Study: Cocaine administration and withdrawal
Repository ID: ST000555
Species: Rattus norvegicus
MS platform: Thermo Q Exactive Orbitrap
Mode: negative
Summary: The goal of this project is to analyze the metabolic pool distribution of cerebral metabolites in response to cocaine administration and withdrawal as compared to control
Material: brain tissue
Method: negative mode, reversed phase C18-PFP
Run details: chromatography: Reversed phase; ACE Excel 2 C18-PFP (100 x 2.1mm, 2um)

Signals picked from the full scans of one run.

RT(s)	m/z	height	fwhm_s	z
41	218.9	2.4e4	2	-
41	225.1	2.4e4	2	-
41	116.1	2.4e4	2	-
41	419.1	2.1e4	2	-
41	232.1	2.0e4	2	-
41	978.8	2.0e4	3	-
41	624.0	1.8e4	2	-
41	657.1	1.8e4	2	-
41	413.1	1.8e4	2	-
41	440.9	1.7e4	2	-
41	363.1	1.7e4	4	-
41	590.9	1.7e4	2	-
41	159.0	1.6e4	2	-
41	696.9	1.6e4	4	-
41	106.1	1.5e4	2	-
41	808.0	1.4e4	2	-
41	426.0	1.3e4	4	-
41	598.9	1.3e4	1	-
41	147.2	1.2e4	2	-
42	430.1	5.3e4	2	-
42	151.1	4.7e4	2	-
42	228.1	4.0e4	2	-
42	222.1	4.0e4	2	-
42	130.0	3.6e4	3	-
42	211.1	3.0e4	2	-
42	231.1	2.1e4	4	-
42	281.0	2.1e4	2	-
42	364.3	2.1e4	1	-
42	249.4	2.0e4	2	-
42	220.1	1.8e4	1	-
42	568.1	1.7e4	5	-
42	407.2	1.6e4	5	-
42	475.0	1.4e4	2	-
42	546.3	1.3e4	2	-
42	453.9	1.3e4	3	-
42	512.0	9.5e3	2	-
42	681.1	9.3e3	2	-
42	385.0	4.5e4	2	-
42	369.2	4.5e4	2	-
42	391.0	4.0e4	2	-
42	375.1	3.6e4	2	-
42	338.1	3.5e4	1	-
42	350.2	3.3e4	2	-
42	307.4	3.2e4	5	-
42	340.1	3.2e4	4	-
42	209.0	2.5e4	2	-
42	339.0	2.3e4	7	-
42	559.0	2.1e4	2	-
42	257.0	2.0e4	1	-
42	153.1	1.7e4	4	-
42	239.1	1.2e4	3	-
42	891.9	1.1e4	3	-
42	902.0	8.3e3	2	-
42	530.1	7.9e3	2	-
42	379.0	4.0e4	1	-
42	103.0	3.7e4	2	-
42	109.0	3.0e4	1	-
42	97.0	1.4e4	2	-
42	302.2	1.4e4	3	-
42	695.1	1.3e4	2	-
42	736.4	8.0e3	1	-
43	544.0	4.3e4	1	-
43	349.1	2.5e4	3	-
43	205.0	1.9e4	1	-
43	553.0	1.4e4	1	-
43	540.6	3.3e4	2	-
43	670.0	3.2e4	2	-
43	495.7	2.9e4	2	-
43	524.8	1.7e4	2	-
43	856.6	1.3e4	3	1
43	708.0	1.2e4	3	-
43	542.1	1.0e4	2	-
43	531.0	7.0e3	2	-
44	322.0	4.8e4	2	-
44	772.9	4.3e4	2	-
44	947.7	3.9e4	2	-
44	844.7	3.2e4	2	-
44	328.1	2.4e4	4	-
44	882.8	5.1e4	3	-
44	779.7	4.8e4	1	1
44	708.9	2.9e4	2	-
44	176.1	2.0e4	2	-
44	877.0	1.9e4	2	1
44	876.3	1.7e4	2	-
44	940.7	1.3e4	3	-
44	540.1	9.8e3	3	-
44	813.3	9.2e3	2	-
44	968.0	7.2e3	2	-
44	812.2	6.9e3	3	-
44	970.1	6.8e3	2	-
44	953.9	4.9e4	2	1
44	221.1	4.7e4	3	-
44	424.9	3.3e4	2	-
44	870.0	2.3e4	2	1
44	547.0	2.3e4	2	-
44	280.7	2.3e4	2	-
44	884.2	1.7e4	2	1
44	146.1	1.7e4	3	-
44	992.2	1.6e4	2	-
44	986.0	1.6e4	1	-
44	973.1	1.5e4	3	1
44	941.0	1.4e4	3	-
44	631.0	1.2e4	2	-
44	528.0	1.1e4	2	-
44	644.0	1.0e4	2	1
44	162.1	9.0e3	2	-
44	799.1	8.8e3	2	-
44	910.8	6.6e3	3	-
44	953.3	6.0e3	4	-
45	714.9	5.1e4	3	1
45	889.1	4.9e4	2	1
45	207.8	4.2e4	3	-
45	598.9	3.5e4	3	-
45	818.1	3.0e4	2	1
45	281.0	2.8e4	3	-
45	618.0	2.7e4	4	-
45	702.0	1.9e4	3	-
45	960.0	1.8e4	2	1
45	987.1	1.6e4	2	-
45	785.4	1.4e4	2	-
45	435.0	1.3e4	2	-
45	721.1	1.3e4	2	-
45	800.1	9.9e3	2	1
45	805.1	9.6e3	3	-
45	632.0	8.1e3	3	-
45	562.0	6.6e3	3	-
45	443.9	4.8e4	2	1
45	129.0	4.8e4	2	-
45	323.1	4.8e4	3	1
45	355.2	2.2e4	3	-
45	456.1	2.2e4	2	1
45	354.1	2.1e4	3	-
45	423.1	1.5e4	2	-
45	313.2	1.4e4	3	-
45	609.1	1.3e4	2	-
45	320.0	9.6e3	3	-
45	206.1	7.2e3	2	-
46	219.9	1.6e4	2	-
46	350.1	1.2e4	2	-
46	207.2	9.2e3	2	-
46	100.0	7.6e3	2	-
46	142.2	6.7e3	2	-
46	291.0	6.5e3	2	-
46	362.1	4.2e4	2	1
46	606.0	2.2e4	3	1
46	845.0	1.4e4	2	1
46	465.1	1.0e4	2	-
46	450.1	1.0e4	2	-
46	180.3	9.9e3	4	-
47	158.1	3.0e4	2	-
47	365.1	1.8e4	5	-
47	485.0	1.3e4	3	1
47	159.1	1.1e4	3	-
47	174.1	4.7e4	2	-
47	233.1	1.7e4	3	-
48	188.1	1.3e4	4	-
48	242.1	1.0e4	3	-
48	367.1	1.0e4	4	-
48	538.2	6.1e3	5	-
48	527.0	5.7e3	3	-
48	316.1	4.9e4	3	1
48	144.1	1.9e4	2	-
48	414.1	1.8e4	3	1
48	278.2	1.1e4	2	1
48	442.0	9.4e3	2	-
48	443.0	6.0e3	6	-
48	160.0	4.0e4	2	-
48	299.2	1.6e4	2	1
48	251.1	1.1e4	2	-
48	531.9	1.1e4	2	1
48	529.1	1.0e4	3	-
48	259.1	9.9e3	2	-
48	196.1	9.6e3	2	-
48	705.9	8.6e3	3	1
48	274.2	8.1e3	2	-
48	528.0	6.7e3	2	-
48	267.1	6.3e3	2	-
48	240.2	6.0e3	2	-
48	264.1	5.8e3	4	-
49	239.2	1.8e4	3	-
49	351.1	1.5e4	2	-
49	225.1	1.5e4	2	-
49	372.1	1.4e4	4	-
49	305.1	1.3e4	2	-
49	216.1	1.0e4	2	-
49	441.1	9.7e3	2	-
49	605.1	9.3e3	5	-
49	469.2	8.9e3	3	1
49	545.1	8.5e3	3	-
49	217.2	8.5e3	3	-
49	407.3	6.8e3	3	-
49	296.2	6.1e3	2	-
49	335.2	2.4e4	4	1
49	187.1	1.5e4	4	-
49	756.8	1.5e4	3	1
49	181.1	6.0e3	6	-
50	256.2	2.7e4	3	1
50	132.1	1.2e4	2	-
50	130.1	7.8e3	3	-
50	839.1	7.4e3	2	1
